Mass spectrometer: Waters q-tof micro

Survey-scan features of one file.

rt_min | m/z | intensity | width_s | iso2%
9.21 | 1047.927 | 2.7e3 | 4 | -
9.21 | 1063.904 | 2.5e3 | 3 | -
9.21 | 1089.919 | 1.4e3 | 3 | 33
9.21 | 1068.989 | 4.1e3 | 5 | 40
9.21 | 1148.041 | 2.2e3 | 5 | -
9.21 | 1099.963 | 1.8e3 | 3 | 36
9.22 | 1095.007 | 4.5e3 | 3 | 32
9.22 | 1022.917 | 3.4e3 | 4 | -
9.22 | 1074.935 | 1.7e3 | 3 | -
9.22 | 1037.887 | 4.3e3 | 3 | 34
9.22 | 1038.885 | 2.6e3 | 2 | 19
9.22 | 1057.986 | 1.5e3 | 7 | -
9.23 | 1021.912 | 5.1e3 | 4 | -
9.23 | 1071.011 | 1.5e3 | 1 | -
9.23 | 1057.977 | 1.4e3 | 3 | -
9.23 | 858.806 | 6.1e3 | 2 | 20
9.24 | 889.778 | 8.2e3 | 2 | 29
9.24 | 905.751 | 8.1e3 | 2 | 23
9.24 | 781.755 | 2.2e3 | 1 | -
9.24 | 936.857 | 1.8e3 | 2 | -
9.24 | 971.831 | 1.6e3 | 2 | -
9.24 | 936.848 | 2.2e3 | 2 | -
9.24 | 867.796 | 1.9e3 | 2 | -
9.24 | 938.860 | 1.6e3 | 4 | -
9.24 | 1023.908 | 1.4e3 | 4 | -
9.24 | 1069.013 | 1.5e3 | 2 | -
9.25 | 915.793 | 6.8e3 | 3 | 26
9.25 | 780.761 | 4.7e3 | 2 | -
9.25 | 186.222 | 1.6e3 | 14 | -
9.26 | 801.687 | 1.8e3 | 3 | -
9.26 | 937.855 | 1.6e3 | 1 | -
9.26 | 893.803 | 1.6e3 | 3 | -
9.26 | 362.930 | 1.5e3 | 2 | -
9.26 | 931.765 | 6.3e3 | 3 | 33
9.26 | 1031.964 | 2.0e3 | 3 | 28
9.26 | 995.899 | 6.8e3 | 3 | 26
9.26 | 1011.872 | 4.6e3 | 3 | 38
9.27 | 971.862 | 1.5e3 | 2 | -
9.28 | 969.880 | 4.4e3 | 2 | -
9.28 | 985.853 | 3.4e3 | 2 | 28
9.28 | 964.925 | 1.1e4 | 2 | 25
9.28 | 1031.977 | 2.5e3 | 2 | -
9.29 | 186.222 | 1.8e3 | 21 | -
9.29 | 1030.967 | 1.6e3 | 1 | -
9.31 | 1030.976 | 1.4e3 | 3 | -
9.35 | 1076.952 | 1.8e3 | 1 | -
9.35 | 1127.991 | 1.6e3 | 3 | -
9.35 | 1149.047 | 1.4e3 | 1 | 63
9.36 | 1091.937 | 3.9e3 | 3 | 36
9.36 | 1123.037 | 2.6e3 | 4 | -
9.36 | 1143.973 | 1.4e3 | 5 | -
9.37 | 1075.961 | 4.8e3 | 4 | 25
9.37 | 1098.025 | 3.8e3 | 4 | -
9.37 | 1071.007 | 8.8e3 | 4 | 36
9.37 | 1117.948 | 1.8e3 | 4 | -
9.37 | 1101.977 | 2.2e3 | 3 | -
9.37 | 1118.966 | 1.5e3 | 2 | -
9.38 | 1065.921 | 4.7e3 | 3 | 26
9.38 | 1097.023 | 4.6e3 | 4 | -
9.38 | 1049.947 | 4.9e3 | 3 | 33
9.38 | 1086.016 | 1.5e3 | 1 | -
9.38 | 1074.017 | 1.5e3 | 4 | -
9.38 | 339.347 | 1.4e3 | 5 | -
9.38 | 1044.991 | 1.2e4 | 4 | 32
9.38 | 195.123 | 1.5e3 | 8 | -
9.39 | 1066.925 | 3.3e3 | 3 | -
9.41 | 1039.902 | 2.7e3 | 3 | -
9.41 | 1075.969 | 1.6e3 | 1 | -
9.41 | 915.852 | 1.5e3 | 2 | -
9.41 | 1023.929 | 3.3e3 | 4 | -
9.41 | 834.798 | 1.4e3 | 1 | -
9.42 | 933.785 | 7.7e3 | 3 | 38
9.42 | 891.794 | 3.6e3 | 3 | -
9.42 | 895.828 | 2.3e3 | 3 | -
9.42 | 944.817 | 1.5e3 | 1 | -
9.42 | 860.821 | 4.1e3 | 2 | -
9.42 | 907.765 | 3.8e3 | 3 | 35
9.42 | 953.878 | 1.5e3 | 1 | -
9.42 | 1018.975 | 1.0e4 | 3 | 32
9.42 | 917.810 | 8.3e3 | 3 | 24
9.42 | 1024.931 | 1.9e3 | 3 | -
9.42 | 1040.907 | 1.7e3 | 4 | 19
9.43 | 721.507 | 3.9e3 | 40 | -
9.43 | 907.792 | 1.6e3 | 2 | -
9.43 | 808.784 | 2.0e3 | 2 | -
9.43 | 959.799 | 4.3e3 | 3 | 42
9.43 | 943.826 | 3.5e3 | 3 | -
9.43 | 960.821 | 2.7e3 | 2 | -
9.43 | 808.793 | 2.4e3 | 2 | -
9.43 | 892.803 | 2.1e3 | 1 | -
9.44 | 992.959 | 6.9e3 | 2 | -
9.44 | 1085.019 | 2.4e3 | 3 | -
9.45 | 997.916 | 2.0e3 | 2 | 34
9.45 | 1013.887 | 1.8e3 | 2 | -
9.45 | 1059.003 | 2.1e3 | 4 | -
9.50 | 430.914 | 1.6e3 | 23 | -
9.51 | 1120.971 | 3.0e3 | 4 | 33
9.51 | 362.927 | 1.5e3 | 17 | -
9.51 | 1125.052 | 3.3e3 | 4 | -
9.51 | 1103.993 | 4.8e3 | 3 | -
